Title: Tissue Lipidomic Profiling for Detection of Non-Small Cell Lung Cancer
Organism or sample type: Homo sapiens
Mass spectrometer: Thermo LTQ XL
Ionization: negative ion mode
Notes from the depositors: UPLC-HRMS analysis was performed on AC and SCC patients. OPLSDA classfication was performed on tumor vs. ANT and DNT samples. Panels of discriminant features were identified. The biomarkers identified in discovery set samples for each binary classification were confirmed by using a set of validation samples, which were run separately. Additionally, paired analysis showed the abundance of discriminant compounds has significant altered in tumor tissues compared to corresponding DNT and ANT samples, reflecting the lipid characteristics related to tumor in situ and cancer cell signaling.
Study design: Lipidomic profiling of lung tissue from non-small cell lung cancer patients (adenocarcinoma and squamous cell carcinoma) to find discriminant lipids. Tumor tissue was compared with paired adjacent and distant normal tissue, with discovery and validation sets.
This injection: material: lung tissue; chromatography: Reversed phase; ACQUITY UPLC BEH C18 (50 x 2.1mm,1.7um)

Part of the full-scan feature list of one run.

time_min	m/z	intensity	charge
2.52	124.0388	2.6e4	-
2.52	642.1066	2.6e4	-
2.55	521.0817	9.1e4	1
2.55	407.1680	4.2e4	-
2.58	608.4284	1.1e5	-
2.58	409.3682	3.7e4	-
2.58	567.0875	3.6e4	-
2.58	858.5492	3.2e4	-
2.58	145.0393	3.2e4	-
2.58	243.9672	2.7e4	-
2.58	199.0610	2.7e4	-
2.58	666.4344	2.5e4	-
2.60	133.9981	5.1e5	-
2.60	580.3615	3.1e5	1
2.60	582.4133	1.6e5	1
2.60	476.3408	5.1e4	-
2.60	153.0179	2.6e4	-
2.62	632.4291	5.8e4	-
2.62	194.0458	2.7e4	-
2.64	518.3605	3.9e5	1
2.64	657.3758	8.6e4	-
2.66	606.3777	1.4e5	-
2.66	498.3614	1.2e5	1
2.66	579.3596	1.2e5	-
2.66	142.0396	5.5e4	-
2.66	609.4321	3.5e4	-
2.66	163.0024	3.4e4	-
2.66	136.8902	3.2e4	-
2.66	150.0011	3.0e4	-
2.68	132.0552	4.3e4	-
2.68	300.0483	2.9e4	-
2.68	154.0396	2.6e4	-
2.70	130.0396	7.9e4	-
2.70	187.0407	6.7e4	-
2.70	654.3850	6.0e4	1
2.70	517.3653	3.0e4	-
2.70	184.0504	2.7e4	-
2.70	239.1281	2.5e4	-
2.72	634.4447	3.1e5	1
2.72	705.3828	1.2e5	1
2.72	659.3767	7.2e4	1
2.72	567.3662	4.0e4	-
2.72	156.0553	3.4e4	-
2.74	121.0392	8.6e4	-
2.74	494.3608	5.5e4	-
2.74	120.0188	3.8e4	-
2.74	627.3664	2.7e4	-
2.74	111.0072	2.4e4	-
2.76	636.3747	3.6e5	1
2.76	522.3551	4.3e4	-
2.78	544.3763	4.1e5	-
2.78	327.2899	1.5e5	1
2.78	489.2520	1.3e5	1
2.78	507.3373	3.1e4	-
2.78	174.8596	2.5e4	-
2.78	689.3656	2.5e4	-
2.80	479.2233	1.3e5	1
2.80	1124.9116	1.0e5	1
2.80	573.3189	9.2e4	-
2.80	1078.9067	3.5e4	-
2.80	106.0395	3.4e4	-
2.80	546.3826	3.3e4	-
2.80	533.2780	2.9e4	-
2.80	167.0349	2.7e4	-
2.80	166.0496	2.5e4	-
2.82	559.2157	2.1e5	1
2.82	431.2468	4.9e4	-
2.82	629.3678	4.1e4	-
2.82	146.9645	3.4e4	-
2.82	149.9753	2.7e4	-
2.82	193.0347	2.6e4	-
2.84	923.5048	1.6e5	1
2.84	109.0391	6.1e4	-
2.84	239.0276	3.1e4	-
2.86	226.8003	5.2e4	-
2.86	557.2374	4.5e4	-
2.86	574.3221	3.8e4	-
2.86	163.9068	2.7e4	-
2.88	197.9619	4.1e4	-
2.88	222.8967	2.7e4	-
2.90	799.1404	6.5e4	-
2.90	159.1013	3.1e4	-
2.90	124.0389	2.6e4	-
2.90	204.9923	2.5e4	-
2.92	1029.5918	8.9e4	1
2.94	165.0394	3.1e5	-
2.94	248.9597	2.4e5	-
2.94	729.1774	1.8e5	1
2.94	313.0781	9.2e4	-
2.94	223.0274	5.5e4	-
2.94	118.0395	3.8e4	-
2.94	166.0393	3.4e4	-
2.94	152.9767	3.0e4	-
2.96	978.5939	2.5e5	1
2.96	239.0589	7.8e4	-
2.96	149.0081	6.9e4	-
2.98	221.1537	8.7e4	-
2.98	338.1968	3.8e4	-
2.98	136.0501	3.5e4	-
3.00	367.2634	1.5e5	-
